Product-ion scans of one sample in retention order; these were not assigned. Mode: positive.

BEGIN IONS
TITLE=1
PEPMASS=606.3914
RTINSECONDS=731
133.0734 10
135.0034 18
264.2665 11
375.1787 8
424.8956 9
439.2584 9
472.8950 10
589.4270 9
603.3974 9
606.3956 100
END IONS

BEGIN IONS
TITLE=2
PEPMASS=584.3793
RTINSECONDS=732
107.9724 9
150.1314 6
174.9487 7
210.1127 6
255.2283 6
391.8905 7
435.2466 6
535.8019 6
582.3985 8
584.3807 100
END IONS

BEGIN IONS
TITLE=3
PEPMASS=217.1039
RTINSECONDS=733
147.0891 8
150.1242 8
151.1476 9
173.1211 8
176.9709 5
193.9604 9
217.1042 100
END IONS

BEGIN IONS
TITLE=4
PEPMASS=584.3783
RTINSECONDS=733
109.0983 5
134.9997 6
182.8812 6
183.9755 7
307.8735 10
366.9098 9
435.2135 6
581.9088 6
582.3876 10
584.3810 100
END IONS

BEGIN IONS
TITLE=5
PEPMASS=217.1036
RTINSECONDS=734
153.0202 5
171.1030 9
174.0941 6
185.9323 7
195.0650 3
205.1173 7
212.2035 7
215.0863 7
215.2264 8
217.1039 100
END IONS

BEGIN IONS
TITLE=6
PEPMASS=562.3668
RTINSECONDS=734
146.0962 15
236.1650 14
342.2582 11
378.2917 11
429.2760 11
474.8555 11
510.6741 16
560.3476 14
560.5114 11
562.3668 100
END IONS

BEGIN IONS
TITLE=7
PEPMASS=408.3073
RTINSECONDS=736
178.1218 16
206.1504 22
220.1669 16
221.1765 62
236.1620 17
249.2061 13
250.1780 100
251.1827 24
266.1729 32
406.2932 18
END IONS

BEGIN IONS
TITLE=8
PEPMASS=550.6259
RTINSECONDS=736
134.9995 6
227.1267 6
232.1299 6
266.1788 6
366.2769 6
388.2779 7
437.2832 6
446.7351 7
507.3020 6
550.6241 100
END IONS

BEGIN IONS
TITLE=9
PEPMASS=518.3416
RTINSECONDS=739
128.9481 11
155.0283 14
221.1470 11
250.1790 20
258.1586 10
410.7837 13
435.2258 11
444.6724 12
515.3800 15
518.3430 100
END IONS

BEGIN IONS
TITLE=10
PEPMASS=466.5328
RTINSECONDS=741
186.9840 8
189.0498 9
199.0545 10
202.1212 10
260.1225 11
283.9478 11
295.1875 9
406.2221 9
463.3126 9
466.5343 100
END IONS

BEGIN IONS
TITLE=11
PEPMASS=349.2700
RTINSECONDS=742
189.1648 10
289.2551 8
289.3084 14
291.2174 9
292.2542 9
309.2206 11
311.2335 8
333.2714 8
347.2574 9
349.2723 100
END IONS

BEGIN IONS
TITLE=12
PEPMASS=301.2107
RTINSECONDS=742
160.1370 6
216.1503 6
258.2513 25
259.2535 9
263.1971 6
276.2607 11
294.9211 6
299.1124 6
299.1916 8
301.2105 100
END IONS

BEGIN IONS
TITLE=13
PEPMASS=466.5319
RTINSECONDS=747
243.3016 11
243.9446 12
245.1584 10
250.1822 10
270.3285 10
312.8732 9
348.8914 11
366.2848 8
376.8574 11
466.5306 100
END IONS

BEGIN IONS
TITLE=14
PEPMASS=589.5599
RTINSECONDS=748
231.1032 11
252.8934 12
274.9949 12
302.2180 14
306.2412 11
306.2755 100
307.2799 27
353.2243 12
420.9663 13
586.3770 13
END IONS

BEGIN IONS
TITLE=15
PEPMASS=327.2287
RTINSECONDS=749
109.1003 12
143.0833 11
220.8629 12
284.2932 100
285.2968 36
286.3051 39
296.7247 16
297.1431 10
325.2184 9
327.2272 22
END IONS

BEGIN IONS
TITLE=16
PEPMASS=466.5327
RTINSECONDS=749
135.0020 13
181.1198 8
197.1219 11
255.2124 10
270.9899 9
396.2284 10
397.1044 9
427.3236 10
439.3460 10
466.5372 100
END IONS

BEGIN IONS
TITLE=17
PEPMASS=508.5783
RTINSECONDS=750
184.0673 13
195.0095 14
223.1850 13
243.9011 12
301.2087 13
335.8852 12
437.7539 14
465.3362 13
469.2044 15
508.5739 100
END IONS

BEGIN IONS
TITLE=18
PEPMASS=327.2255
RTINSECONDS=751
185.1326 5
192.8726 5
206.2134 9
249.2418 5
254.0754 7
284.2990 16
286.2699 5
286.3090 13
287.3181 6
327.2274 100
END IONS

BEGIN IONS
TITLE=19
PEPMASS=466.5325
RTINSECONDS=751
198.0338 11
242.2861 11
243.2898 12
260.9031 12
271.0882 11
280.1143 14
328.2423 10
406.2062 13
427.8092 13
466.5349 100
END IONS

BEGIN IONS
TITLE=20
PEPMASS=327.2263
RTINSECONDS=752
149.1357 9
150.1358 13
164.1539 10
178.1642 9
266.2554 9
284.2924 12
286.3057 17
311.2383 10
325.2056 12
327.2270 100
END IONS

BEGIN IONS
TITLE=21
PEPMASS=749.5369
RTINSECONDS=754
127.1105 11
151.1525 9
184.0759 15
185.0731 11
325.2807 9
339.2822 10
498.1014 9
709.3672 9
747.5527 9
749.5361 100
END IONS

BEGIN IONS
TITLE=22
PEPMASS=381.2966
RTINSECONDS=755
175.9558 14
184.0701 14
201.1013 15
209.0843 12
239.0613 14
265.2644 12
340.1299 13
341.2197 16
379.2608 11
381.2985 100
END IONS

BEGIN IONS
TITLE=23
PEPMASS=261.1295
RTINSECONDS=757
111.1157 5
131.0026 6
191.1465 4
208.1447 6
213.8566 5
217.1463 11
218.1417 6
230.1092 5
259.0934 5
261.1304 100
END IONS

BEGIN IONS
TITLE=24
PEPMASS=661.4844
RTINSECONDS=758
149.1382 11
235.0959 13
262.9484 12
298.2524 13
301.9241 10
333.1807 10
354.8610 10
362.9293 11
391.8827 10
661.4847 100
END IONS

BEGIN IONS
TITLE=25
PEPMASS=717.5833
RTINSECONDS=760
184.0742 100
184.1050 12
226.0184 12
396.9417 13
446.9288 12
575.4980 17
575.5317 14
577.5540 25
715.5508 16
717.5889 17
END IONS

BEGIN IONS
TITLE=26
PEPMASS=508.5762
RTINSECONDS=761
179.9805 13
198.9899 12
240.1701 15
278.8398 12
313.2181 14
381.3185 14
423.2929 13
451.3193 13
459.3499 13
508.5793 100
END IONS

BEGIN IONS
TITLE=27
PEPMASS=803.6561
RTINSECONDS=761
95.0863 12
184.0732 100
185.0823 12
315.0064 11
561.5279 12
624.5797 11
667.8500 11
800.6557 13
801.6789 16
803.6616 15
END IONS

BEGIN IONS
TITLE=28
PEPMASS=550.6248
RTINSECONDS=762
241.0685 2
270.3121 2
296.3296 2
298.3469 8
299.3463 2
329.3266 3
394.9498 3
436.3060 2
506.2987 2
550.6271 100
END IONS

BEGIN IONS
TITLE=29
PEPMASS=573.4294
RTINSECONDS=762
173.1004 12
220.9281 13
229.1770 15
418.7969 15
419.3347 13
431.3152 12
462.8758 15
504.3168 12
571.4319 12
573.4308 100
END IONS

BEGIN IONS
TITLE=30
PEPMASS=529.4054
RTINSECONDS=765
144.0706 13
180.9618 13
194.9317 11
226.8719 14
288.1485 11
306.8894 11
396.8029 11
489.3129 21
491.3045 14
529.4062 100
END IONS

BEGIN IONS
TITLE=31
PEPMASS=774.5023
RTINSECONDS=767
184.0718 18
248.0335 10
265.2544 14
270.9734 13
278.8698 10
374.2770 11
575.5216 12
740.5204 10
771.4822 13
774.5019 100
END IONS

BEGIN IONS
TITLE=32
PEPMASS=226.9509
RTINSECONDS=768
145.9328 66
158.9608 84
161.9671 94
163.9424 97
167.1870 75
181.9538 100
184.2078 73
186.9569 67
211.1324 100
225.1278 72
END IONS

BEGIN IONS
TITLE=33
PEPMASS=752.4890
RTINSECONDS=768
184.0665 21
214.9581 22
448.9467 16
612.5376 25
694.4276 16
695.5189 19
709.5187 16
749.5287 20
749.6089 22
752.4903 100
END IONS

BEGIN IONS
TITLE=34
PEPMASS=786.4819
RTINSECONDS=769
184.0740 100
185.0750 16
362.9238 14
378.9211 15
579.5350 15
752.4952 39
752.9932 41
753.4987 18
783.5518 19
784.5852 30
END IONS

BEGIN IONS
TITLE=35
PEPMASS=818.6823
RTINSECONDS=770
184.0741 100
185.0749 22
216.9352 9
226.9531 10
750.5215 11
753.5615 11
760.4812 11
815.6951 17
816.7199 11
818.6842 10
END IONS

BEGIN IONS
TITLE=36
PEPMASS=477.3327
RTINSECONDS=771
99.9881 10
191.1822 11
200.9602 13
226.9556 13
279.2957 11
367.2608 12
384.3784 12
430.2705 12
475.3198 78
477.3338 100
END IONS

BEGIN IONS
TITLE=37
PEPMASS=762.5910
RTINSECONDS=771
93.0711 14
124.9991 13
184.0737 100
226.9621 15
730.4759 35
730.9754 89
731.9842 14
759.6404 13
760.5885 35
762.5981 39
END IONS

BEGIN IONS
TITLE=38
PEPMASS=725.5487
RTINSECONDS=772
120.9658 16
146.9797 25
150.1340 11
542.4865 22
543.4917 21
587.5447 12
666.4932 16
722.5099 26
723.5147 14
725.5575 100
END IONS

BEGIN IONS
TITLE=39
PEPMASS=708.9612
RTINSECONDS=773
184.0724 11
185.0732 14
232.9131 10
270.9718 12
418.8786 10
564.5508 11
653.9395 9
705.5425 10
705.5792 20
708.9636 100
END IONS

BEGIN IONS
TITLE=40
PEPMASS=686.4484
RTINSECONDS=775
107.9648 3
158.9625 3
325.2725 4
362.9293 3
404.2352 3
471.2717 3
671.4865 3
683.4368 3
684.1913 3
686.4485 100
END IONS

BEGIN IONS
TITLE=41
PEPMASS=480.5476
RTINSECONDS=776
174.0808 55
184.0779 67
184.9782 67
257.1208 68
391.2186 58
442.3106 65
477.2898 71
477.3376 98
478.3434 100
478.4122 56
END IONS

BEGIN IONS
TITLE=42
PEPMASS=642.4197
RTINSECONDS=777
135.0802 69
184.0752 87
206.1905 84
235.8627 66
243.9449 100
336.9339 66
491.9225 75
561.9888 83
639.1012 77
639.9517 70
END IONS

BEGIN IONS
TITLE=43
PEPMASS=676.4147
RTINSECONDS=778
200.9561 13
273.6966 10
283.1709 10
325.2805 15
540.8983 12
642.4373 100
642.9394 43
643.4487 27
672.5250 9
674.5184 20
END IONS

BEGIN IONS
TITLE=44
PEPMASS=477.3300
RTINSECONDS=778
180.8969 19
193.9903 22
270.9840 49
285.1772 19
307.8918 19
362.8551 18
419.3210 21
446.3347 16
475.3363 100
475.3874 18
END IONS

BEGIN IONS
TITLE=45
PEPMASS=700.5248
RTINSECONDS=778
125.0025 7
184.0779 100
185.0816 6
325.2813 11
561.5283 5
END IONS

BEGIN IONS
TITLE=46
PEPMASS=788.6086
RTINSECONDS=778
147.9873 7
158.9673 7
184.0764 100
185.0813 8
518.8242 6
542.5071 10
725.5670 12
784.6009 11
785.6097 12
786.6924 9
END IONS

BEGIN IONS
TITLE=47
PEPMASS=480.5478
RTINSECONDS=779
200.9539 6
205.1967 6
225.8894 6
228.1925 6
242.2843 7
256.2879 7
450.5133 6
478.3338 9
478.7463 7
480.5539 100
END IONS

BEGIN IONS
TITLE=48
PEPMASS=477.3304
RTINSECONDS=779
135.0035 32
149.1350 29
161.0193 26
190.8982 26
296.1800 49
435.3306 32
437.0139 27
474.3596 27
475.3276 93
477.3357 100
END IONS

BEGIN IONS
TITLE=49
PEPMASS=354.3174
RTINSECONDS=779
123.1206 10
184.0759 82
185.0777 10
224.1758 11
264.2704 100
265.2701 30
313.2907 16
331.3002 20
332.3187 12
354.3206 19
END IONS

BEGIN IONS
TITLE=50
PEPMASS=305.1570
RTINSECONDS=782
135.0853 13
238.1880 13
261.1732 13
303.1366 33
305.1577 100
END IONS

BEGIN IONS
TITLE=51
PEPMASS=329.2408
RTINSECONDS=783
158.9658 7
221.0286 8
271.2323 10
281.1444 7
285.2706 7
286.2777 13
288.3039 10
327.2317 21
327.3441 8
329.2422 100
END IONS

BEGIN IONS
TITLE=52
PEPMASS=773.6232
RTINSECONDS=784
155.1076 17
184.0746 25
195.0961 10
250.1727 10
336.9474 11
489.3527 18
517.3781 16
579.5313 18
771.5114 15
773.6254 100
END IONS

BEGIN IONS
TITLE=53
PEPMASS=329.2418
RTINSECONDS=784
261.1379 7
266.1304 8
285.2757 16
286.2794 13
286.3098 7
287.2934 12
304.2872 7
305.2809 8
327.2308 20
329.2416 100
END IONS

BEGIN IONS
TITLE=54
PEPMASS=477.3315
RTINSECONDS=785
135.0020 7
173.0768 7
244.2899 7
285.2775 7
293.0919 6
371.2916 7
418.2943 6
462.3495 7
475.3257 36
477.3319 100
END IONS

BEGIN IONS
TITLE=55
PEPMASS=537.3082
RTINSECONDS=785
150.1388 14
324.2181 15
336.9254 12
391.7725 15
476.3142 17
493.3381 13
533.8782 18
534.3703 14
535.3076 18
537.3076 100
END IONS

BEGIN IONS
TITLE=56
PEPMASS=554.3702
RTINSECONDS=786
244.9654 3
303.8881 3
398.2714 3
550.6357 8
551.6301 67
552.3068 3
552.6337 26
552.7912 3
554.3716 100
END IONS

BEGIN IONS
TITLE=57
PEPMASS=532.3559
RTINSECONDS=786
158.9659 3
164.1387 3
175.9505 3
226.9500 4
243.9518 3
305.8341 3
370.7473 4
491.3202 4
492.9979 3
532.3573 100
END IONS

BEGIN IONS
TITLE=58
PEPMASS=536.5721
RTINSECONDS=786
134.9974 13
281.2981 13
284.2931 29
286.3037 14
471.9374 13
519.2282 14
533.3637 41
533.8631 14
534.3362 14
536.5785 100
END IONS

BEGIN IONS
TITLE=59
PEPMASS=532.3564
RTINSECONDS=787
129.9512 3
158.9673 3
355.2585 3
394.8827 3
395.2268 2
491.3200 4
493.3075 3
514.7889 2
530.5272 3
532.3571 100
END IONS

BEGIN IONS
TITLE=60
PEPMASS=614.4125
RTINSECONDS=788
145.9977 18
164.0048 19
164.0291 20
226.9500 22
543.4069 17
571.3781 18
611.3806 15
612.3179 26
612.5573 19
614.4143 100
END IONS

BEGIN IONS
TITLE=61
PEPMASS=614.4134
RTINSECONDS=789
164.0134 21
205.1973 13
248.9435 16
339.1943 15
451.4151 25
473.3955 12
491.9379 14
571.3684 22
612.4046 19
614.4186 100
END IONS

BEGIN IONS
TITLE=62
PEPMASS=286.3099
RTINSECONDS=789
211.1497 15
216.9200 11
217.1139 13
218.1180 13
243.2365 13
269.1878 11
284.1995 14
284.2399 14
284.2903 17
286.3078 100
END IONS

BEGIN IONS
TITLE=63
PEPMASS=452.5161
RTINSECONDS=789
134.9997 12
236.9182 11
262.8678 13
269.1649 18
327.0445 12
408.3189 12
409.3225 14
410.4249 11
430.3075 15
452.5195 100
END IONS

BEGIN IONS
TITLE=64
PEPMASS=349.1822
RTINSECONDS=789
124.9993 10
184.0721 24
184.8891 9
264.2701 17
304.2560 7
307.2592 9
311.2280 10
322.2644 13
349.1819 100
END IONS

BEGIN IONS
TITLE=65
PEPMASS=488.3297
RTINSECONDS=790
144.0659 2
150.1315 2
254.1421 3
286.2127 3
319.3023 3
353.9129 2
359.8723 2
389.2435 2
449.3515 3
488.3323 100
END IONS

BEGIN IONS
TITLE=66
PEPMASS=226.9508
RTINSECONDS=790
97.1017 52
98.9618 53
101.9499 53
115.9653 88
128.9684 59
141.9857 51
143.9584 53
162.0571 59
184.2053 100
225.1373 90
END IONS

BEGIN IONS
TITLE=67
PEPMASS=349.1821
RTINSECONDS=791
134.9973 12
184.0734 18
264.2679 9
264.2959 10
265.1021 9
266.9621 12
334.1404 12
336.1151 10
347.1651 8
349.1835 100
END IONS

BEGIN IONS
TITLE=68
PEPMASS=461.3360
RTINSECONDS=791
175.9636 16
200.9534 15
216.9262 15
226.9490 19
244.1187 12
258.9175 12
438.3496 11
459.3281 50
459.4184 14
461.3379 100
END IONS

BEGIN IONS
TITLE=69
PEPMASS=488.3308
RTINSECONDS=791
135.0043 4
156.1779 5
259.1670 4
345.2507 4
352.8971 6
424.3627 4
431.3572 9
445.3090 5
486.5147 5
488.3325 100
END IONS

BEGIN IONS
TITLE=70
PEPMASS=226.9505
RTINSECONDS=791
143.9561 32
158.0988 40
158.9624 44
162.0090 34
166.0618 43
184.2078 100
210.1157 43
211.1064 47
212.1052 48
225.2055 38
END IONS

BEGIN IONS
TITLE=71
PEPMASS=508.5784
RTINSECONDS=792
135.0043 10
158.9634 6
174.9566 7
239.9637 6
270.3169 6
271.3147 6
322.3539 6
324.2863 6
483.3461 6
508.5803 100
END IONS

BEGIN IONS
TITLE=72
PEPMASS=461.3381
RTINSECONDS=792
171.1214 17
226.9486 14
378.9275 12
390.9851 12
418.9967 14
420.8810 14
421.3098 19
422.9658 13
459.3178 26
461.3347 100
END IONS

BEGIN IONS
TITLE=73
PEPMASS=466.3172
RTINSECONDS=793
134.9987 6
153.1262 7
200.9517 6
243.9354 5
451.3535 6
462.8160 6
463.3466 5
464.3115 7
464.3497 7
466.3175 100
END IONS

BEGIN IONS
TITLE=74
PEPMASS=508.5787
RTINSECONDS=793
135.0066 8
254.2469 6
255.2856 8
256.3052 8
433.3017 6
467.3669 6
469.2951 7
504.2634 7
506.5213 6
508.5810 100
END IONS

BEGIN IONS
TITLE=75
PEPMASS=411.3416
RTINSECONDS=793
184.0723 12
187.1338 8
197.9779 8
264.2668 8
301.1397 10
318.7407 8
391.2933 14
408.3511 10
409.3040 18
411.3424 100
END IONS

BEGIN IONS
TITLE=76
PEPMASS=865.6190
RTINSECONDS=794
184.0808 4
188.0388 5
191.9451 4
263.0937 4
362.9331 5
543.4974 5
726.5718 4
730.4780 4
863.5412 5
865.6223 100
END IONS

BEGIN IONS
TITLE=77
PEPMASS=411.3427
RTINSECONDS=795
139.1354 28
146.1035 25
184.0727 37
216.9234 24
298.3436 39
299.3501 27
301.1432 76
371.7711 27
409.3185 41
411.3447 100
END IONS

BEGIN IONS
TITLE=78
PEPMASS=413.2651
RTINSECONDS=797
107.0851 6
223.2059 6
231.0248 6
301.1321 8
395.3695 6
410.3848 5
411.3085 6
411.3383 15
411.4777 7
413.2670 100
END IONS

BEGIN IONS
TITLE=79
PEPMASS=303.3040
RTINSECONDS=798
99.9702 100
124.0751 77
212.2357 80
241.1645 76
263.1649 44
301.1295 51
301.1847 69
END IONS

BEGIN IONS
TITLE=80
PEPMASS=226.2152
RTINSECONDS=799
100.1156 10
111.1157 8
116.9729 8
141.0885 9
156.0959 8
158.9666 17
166.0670 9
182.9594 8
224.2032 7
226.2155 100
END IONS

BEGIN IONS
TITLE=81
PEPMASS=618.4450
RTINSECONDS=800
125.9912 59
150.1263 63
270.0048 60
271.2276 100
348.2318 57
350.2416 58
373.9655 73
477.4227 88
616.5485 89
618.4395 77
END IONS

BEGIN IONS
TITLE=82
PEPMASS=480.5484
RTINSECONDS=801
131.0927 4
174.0128 4
215.0981 4
230.1362 4
256.2946 8
257.3152 3
437.3395 4
477.4224 5
478.3297 13
480.5482 100
END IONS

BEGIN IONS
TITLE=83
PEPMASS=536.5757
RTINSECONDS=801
121.1069 9
243.9447 7
249.1539 7
282.9796 7
284.2912 29
286.3070 8
467.3474 7
526.4500 8
534.5773 7
536.5776 100
END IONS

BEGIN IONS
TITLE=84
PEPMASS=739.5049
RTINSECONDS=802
120.9670 100
127.1218 42
150.1281 56
164.0047 73
352.3163 48
427.2234 56
575.4957 62
597.4671 46
672.6393 55
739.5029 75
END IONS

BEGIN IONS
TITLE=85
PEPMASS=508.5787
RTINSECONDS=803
184.0971 6
216.9198 6
265.9552 6
285.2910 6
465.3442 7
466.3380 6
491.5320 6
494.5679 6
506.3171 6
508.5790 100
END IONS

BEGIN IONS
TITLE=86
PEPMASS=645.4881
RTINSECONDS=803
173.0795 5
216.9234 4
280.2610 4
287.1631 4
359.2190 6
360.1708 4
464.3588 4
631.6631 4
643.4378 8
645.4910 100
END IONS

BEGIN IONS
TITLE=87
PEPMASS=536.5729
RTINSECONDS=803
129.9921 9
134.9997 9
155.0309 10
192.9225 9
284.2943 36
377.2325 8
437.3462 9
477.3443 8
533.4204 8
536.5741 100
END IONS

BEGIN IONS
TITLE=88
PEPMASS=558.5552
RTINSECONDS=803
216.9191 15
283.1638 15
353.9267 19
479.7780 13
489.8831 22
494.3953 14
539.2906 17
556.2167 13
556.5125 13
558.5592 100
END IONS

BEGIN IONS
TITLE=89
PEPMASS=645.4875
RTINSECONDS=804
135.0025 11
335.1999 8
343.2014 9
359.2178 11
440.9620 7
511.8490 7
601.4904 11
630.6294 7
643.4329 8
645.4893 100
END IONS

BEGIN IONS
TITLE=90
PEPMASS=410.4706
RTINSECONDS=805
134.9997 9
205.0775 8
264.2642 18
272.9658 8
276.9357 11
277.9634 8
298.3484 9
338.2823 10
408.9505 11
410.4715 100
END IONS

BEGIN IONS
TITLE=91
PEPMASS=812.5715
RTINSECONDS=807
150.1275 100
151.1299 15
184.0736 11
END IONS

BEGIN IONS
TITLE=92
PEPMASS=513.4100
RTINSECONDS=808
175.9585 6
184.1214 10
243.9355 6
270.3123 6
311.0035 5
367.8294 6
475.3328 6
510.5759 9
511.5566 5
513.4106 100
END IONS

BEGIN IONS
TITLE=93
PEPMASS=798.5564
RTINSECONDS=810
120.0819 5
136.1116 100
137.1151 13
177.1113 5
184.0729 15
796.6329 5
END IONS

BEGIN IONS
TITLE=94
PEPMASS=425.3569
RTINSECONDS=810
109.1004 9
123.1171 11
134.0971 11
135.0067 10
190.1653 10
228.2621 11
277.8606 12
307.2139 10
407.3705 10
425.3581 100
END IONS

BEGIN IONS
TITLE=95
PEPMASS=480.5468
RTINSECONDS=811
218.9152 7
226.9516 9
243.9353 7
326.8932 9
448.3184 7
450.3560 7
478.3354 17
478.5195 9
478.5623 7
480.5492 100
END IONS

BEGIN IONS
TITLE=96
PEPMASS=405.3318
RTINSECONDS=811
106.0721 11
135.0112 11
212.1137 11
270.9727 36
321.2540 11
340.1736 13
345.3146 21
362.3472 13
363.0278 12
405.3330 100
END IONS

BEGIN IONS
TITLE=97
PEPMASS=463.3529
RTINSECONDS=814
134.9975 4
226.9593 4
243.9380 5
258.9109 4
265.9618 4
406.2708 5
419.9956 4
441.3051 6
461.3395 14
463.3546 100
END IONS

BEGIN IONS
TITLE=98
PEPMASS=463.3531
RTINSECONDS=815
135.0029 4
197.0744 4
226.9506 8
261.9683 5
270.2794 4
270.9748 7
423.3438 4
443.8083 5
461.3353 9
463.3537 100
END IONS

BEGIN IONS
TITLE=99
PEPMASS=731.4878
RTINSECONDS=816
495.2633 4
663.4518 4
685.4380 6
686.4371 100
687.4404 77
688.4457 28
689.4454 5
727.4675 4
727.9625 5
END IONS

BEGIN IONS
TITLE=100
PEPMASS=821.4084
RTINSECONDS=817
161.1060 15
164.1448 33
200.9484 8
216.9294 9
226.9501 11
381.3424 10
685.4301 100
686.4453 20
803.5897 8
819.5524 8
END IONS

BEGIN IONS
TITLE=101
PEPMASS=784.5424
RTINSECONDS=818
122.0967 100
123.0977 31
184.0749 22
226.9516 18
239.2336 19
430.9063 15
543.4952 15
582.8791 16
663.4614 22
781.6213 18
END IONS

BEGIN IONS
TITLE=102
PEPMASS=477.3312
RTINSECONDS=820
135.0019 31
200.9462 20
226.9588 34
228.2349 27
256.2594 23
256.3040 23
265.9549 20
270.9742 45
475.3313 99
477.3302 100
END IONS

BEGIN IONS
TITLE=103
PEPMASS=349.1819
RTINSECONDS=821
184.0672 8
197.9745 8
236.9241 8
303.2290 11
309.2051 7
347.1612 10
347.3392 9
349.1821 100
END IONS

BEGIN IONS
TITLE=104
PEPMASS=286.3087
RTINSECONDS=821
134.9996 13
216.9225 22
217.1138 12
248.0492 13
268.2969 6
284.2731 8
284.2999 11
286.3124 100
END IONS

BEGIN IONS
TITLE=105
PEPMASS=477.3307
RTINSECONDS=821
135.0029 39
217.0522 20
226.9542 32
256.2571 33
270.9739 73
272.9787 19
281.1443 17
312.3241 19
461.3440 19
477.3319 100
END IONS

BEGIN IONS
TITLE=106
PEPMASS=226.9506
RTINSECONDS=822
90.9785 100
117.9605 66
158.9659 73
166.0528 71
166.1513 76
183.0910 79
184.1994 84
184.9863 67
197.1105 63
225.1305 94
END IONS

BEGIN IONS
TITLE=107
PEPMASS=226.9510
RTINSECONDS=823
128.1381 91
158.9660 91
181.1922 91
184.1727 100
188.1453 93
198.1095 86
208.1700 93
210.1215 93
211.1121 95
225.1378 96
END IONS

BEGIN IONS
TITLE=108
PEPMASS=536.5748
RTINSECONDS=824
257.1492 6
264.2690 14
282.2761 4
284.2969 23
285.2992 6
327.1849 5
327.3469 5
352.3536 4
520.5059 7
536.5765 100
END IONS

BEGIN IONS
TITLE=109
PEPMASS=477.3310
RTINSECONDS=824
132.9839 26
134.9963 39
216.9238 25
228.2411 39
256.2969 28
270.9806 57
354.3739 24
475.3482 30
475.4051 24
477.3327 100
END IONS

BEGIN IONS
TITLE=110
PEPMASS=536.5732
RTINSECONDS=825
252.2710 8
264.2688 43
265.2718 9
282.2737 8
284.2946 14
490.5005 7
502.5014 13
520.5082 13
521.5126 13
536.5768 100
END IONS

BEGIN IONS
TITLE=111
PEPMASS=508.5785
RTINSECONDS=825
135.0045 9
184.8893 9
244.9781 10
285.3014 8
371.0724 9
446.3534 9
463.3734 9
465.3201 8
506.7475 12
508.5816 100
END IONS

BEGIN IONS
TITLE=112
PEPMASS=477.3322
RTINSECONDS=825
135.0016 43
184.8893 23
228.2353 34
256.2625 35
256.3045 22
270.9761 36
312.3229 22
463.9048 22
475.3159 31
477.3340 100
END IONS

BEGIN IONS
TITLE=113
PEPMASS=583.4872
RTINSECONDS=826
134.1064 14
134.9999 22
173.0823 14
226.9461 14
239.9578 13
283.2643 13
309.2268 13
536.5740 15
581.3755 14
583.4902 100
END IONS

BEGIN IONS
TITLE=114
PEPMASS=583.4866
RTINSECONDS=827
150.1238 9
151.1282 9
226.9485 15
282.2838 10
314.9998 13
520.5172 10
536.5685 12
580.6808 11
581.4700 14
583.4919 100
END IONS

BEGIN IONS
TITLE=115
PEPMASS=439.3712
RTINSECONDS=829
157.1093 9
198.1346 9
201.1632 10
216.9235 15
236.9855 9
327.8294 8
339.2272 9
421.3299 9
437.3629 21
439.3712 100
END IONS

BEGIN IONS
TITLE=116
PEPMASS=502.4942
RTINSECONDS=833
165.0938 8
216.9352 7
285.2037 7
388.8238 7
461.3352 22
462.3429 20
463.3506 27
497.9149 7
500.5189 12
502.4955 100
END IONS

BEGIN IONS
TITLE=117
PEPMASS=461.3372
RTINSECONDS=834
185.0868 8
200.9546 11
216.9256 8
226.9478 17
265.9744 8
266.8518 10
280.1456 8
458.3998 8
459.4171 19
461.3363 100
END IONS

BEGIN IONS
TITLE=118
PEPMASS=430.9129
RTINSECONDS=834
158.9638 22
194.9986 11
226.9512 100
265.9715 13
294.9382 14
323.9675 10
356.3361 15
362.9447 13
411.0099 13
429.2144 12
END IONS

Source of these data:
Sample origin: Veillonella oral taxon 158
Acquired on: maXis
Material: biofilm extract
Dataset: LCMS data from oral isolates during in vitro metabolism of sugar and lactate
